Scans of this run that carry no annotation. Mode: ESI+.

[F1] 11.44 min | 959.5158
957.821 (5), 957.771 (6), 956.771 (6), 896.755 (5), 895.727 (7), 895.680 (5), 362.925 (7), 294.935 (18), 294.895 (9), 270.987 (6), 226.947 (100), 226.907 (6), 158.964 (38), 135.002 (8)

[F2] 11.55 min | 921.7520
921.753 (100), 919.743 (16), 855.728 (7), 641.520 (8), 640.522 (8), 639.488 (11), 637.493 (9), 321.236 (12), 270.975 (10), 226.945 (21), 176.067 (7), 158.965 (8), 134.999 (14), 128.142 (10)

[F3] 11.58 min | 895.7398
895.733 (100), 893.718 (20), 639.490 (5), 615.503 (7), 613.466 (8), 597.501 (4), 575.496 (5), 488.876 (4), 322.238 (4), 321.233 (6), 319.229 (6), 270.978 (4), 226.949 (8), 158.960 (5)

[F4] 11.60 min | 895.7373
895.734 (100), 893.727 (19), 893.627 (6), 892.736 (4), 639.482 (6), 615.495 (7), 614.489 (6), 613.473 (10), 362.927 (4), 321.237 (9), 319.225 (10), 270.979 (5), 226.952 (18), 158.963 (6)

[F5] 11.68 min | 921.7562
921.755 (100), 919.745 (15), 642.502 (4), 641.514 (7), 640.510 (6), 639.487 (18), 639.443 (6), 624.516 (5), 623.483 (4), 601.517 (4), 321.242 (15), 319.218 (8), 312.035 (5), 226.952 (20)

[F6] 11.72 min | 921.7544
921.754 (100), 919.731 (23), 919.637 (4), 641.506 (10), 640.489 (5), 639.495 (18), 623.505 (4), 599.503 (3), 379.905 (3), 322.236 (6), 321.241 (13), 319.227 (6), 263.235 (4), 226.953 (15)

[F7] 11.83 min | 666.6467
666.645 (18), 663.470 (7), 577.303 (5), 339.302 (5), 336.339 (5), 312.300 (32), 312.268 (9), 311.289 (100), 309.280 (5), 256.957 (6), 226.944 (18), 176.065 (7), 158.968 (7), 135.002 (6)

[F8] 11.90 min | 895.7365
895.739 (100), 893.721 (16), 640.497 (4), 639.497 (13), 615.491 (4), 614.481 (9), 613.478 (11), 600.520 (4), 577.504 (4), 319.222 (18), 301.205 (4), 226.951 (12), 158.965 (3), 135.004 (3)

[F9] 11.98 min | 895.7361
895.737 (100), 893.717 (10), 640.502 (6), 639.497 (9), 615.492 (3), 614.476 (4), 613.481 (8), 600.514 (3), 599.510 (7), 577.515 (5), 320.237 (2), 319.225 (22), 226.947 (8), 158.962 (4)

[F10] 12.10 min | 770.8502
754.670 (3), 430.909 (5), 362.926 (13), 296.996 (2), 294.938 (7), 270.968 (3), 243.936 (3), 230.032 (2), 227.958 (6), 226.951 (100), 216.923 (4), 200.952 (4), 184.065 (2), 158.963 (17)

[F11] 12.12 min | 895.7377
895.739 (100), 893.724 (17), 640.485 (7), 639.496 (17), 613.485 (7), 599.506 (7), 488.862 (5), 430.911 (7), 420.871 (7), 362.922 (6), 352.892 (12), 319.222 (17), 226.951 (34), 158.961 (15)

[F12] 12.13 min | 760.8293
362.939 (3), 354.883 (3), 352.899 (9), 321.244 (3), 294.946 (4), 226.951 (33), 218.919 (5), 216.923 (17), 200.948 (5), 185.074 (5), 184.072 (100), 158.962 (6), 146.980 (5), 124.999 (4)

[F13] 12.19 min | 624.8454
623.026 (22), 622.028 (100), 558.012 (8), 541.012 (4), 540.008 (18), 477.997 (7), 455.986 (8), 415.965 (7), 393.977 (5), 270.978 (6), 226.951 (32), 216.916 (10), 200.946 (9), 158.959 (8)

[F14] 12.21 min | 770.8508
498.901 (4), 430.906 (8), 430.851 (2), 362.924 (14), 294.939 (5), 227.950 (4), 226.951 (100), 200.951 (2), 184.072 (5), 164.002 (3), 158.962 (16)

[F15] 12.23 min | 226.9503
209.108 (7), 172.105 (6), 164.990 (29), 163.994 (10), 162.991 (100), 162.958 (15), 144.969 (6), 137.980 (6)

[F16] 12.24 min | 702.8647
430.914 (5), 362.922 (12), 294.939 (4), 227.953 (4), 226.950 (100), 158.962 (21)

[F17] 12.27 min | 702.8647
430.900 (4), 362.924 (10), 294.941 (3), 227.954 (4), 226.951 (100), 158.963 (20)

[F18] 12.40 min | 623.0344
623.035 (97), 558.019 (33), 540.006 (100), 478.984 (11), 477.991 (49), 475.996 (27), 455.991 (13), 455.967 (11), 415.972 (20), 413.977 (17), 393.967 (30), 353.952 (10), 351.964 (11), 331.955 (17)

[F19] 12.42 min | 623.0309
623.035 (66), 558.019 (39), 541.010 (13), 540.007 (100), 477.992 (31), 475.994 (18), 455.987 (18), 415.968 (14), 413.976 (22), 393.973 (21), 351.961 (14), 331.959 (13), 289.941 (8), 287.951 (7)

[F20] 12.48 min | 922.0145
922.009 (100), 818.811 (5), 629.812 (5), 622.000 (8), 337.285 (6), 301.141 (11), 290.976 (5), 184.068 (5)

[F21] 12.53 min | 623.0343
623.031 (92), 558.018 (33), 541.012 (16), 540.005 (100), 477.988 (42), 475.991 (22), 457.976 (8), 455.986 (22), 415.973 (16), 413.976 (19), 393.971 (22), 351.961 (10), 331.953 (9), 289.941 (8)

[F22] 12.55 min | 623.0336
623.034 (86), 558.021 (32), 541.009 (12), 540.007 (100), 477.991 (45), 475.995 (28), 455.985 (21), 415.967 (16), 413.977 (15), 393.969 (21), 351.963 (7), 331.952 (8), 291.938 (7), 289.944 (9)

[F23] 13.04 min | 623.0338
623.032 (89), 558.018 (37), 541.008 (10), 540.007 (100), 477.988 (38), 475.992 (23), 457.984 (9), 455.987 (21), 415.973 (13), 413.978 (21), 393.969 (24), 351.959 (10), 331.951 (12), 289.945 (9)

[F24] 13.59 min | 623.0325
623.030 (89), 558.016 (35), 541.007 (13), 540.007 (100), 477.990 (39), 475.992 (24), 457.985 (7), 455.987 (20), 415.972 (14), 413.976 (19), 393.970 (23), 351.959 (10), 331.954 (12), 289.942 (6)

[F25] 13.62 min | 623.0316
623.031 (99), 558.017 (37), 541.009 (12), 540.006 (100), 477.991 (43), 475.994 (21), 457.985 (7), 455.987 (19), 415.976 (16), 413.976 (15), 393.971 (24), 351.959 (9), 331.950 (11), 289.946 (8)

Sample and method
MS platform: maXis
Run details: method: positive mode LC-MS/MS, maXis; run type: blank
Study: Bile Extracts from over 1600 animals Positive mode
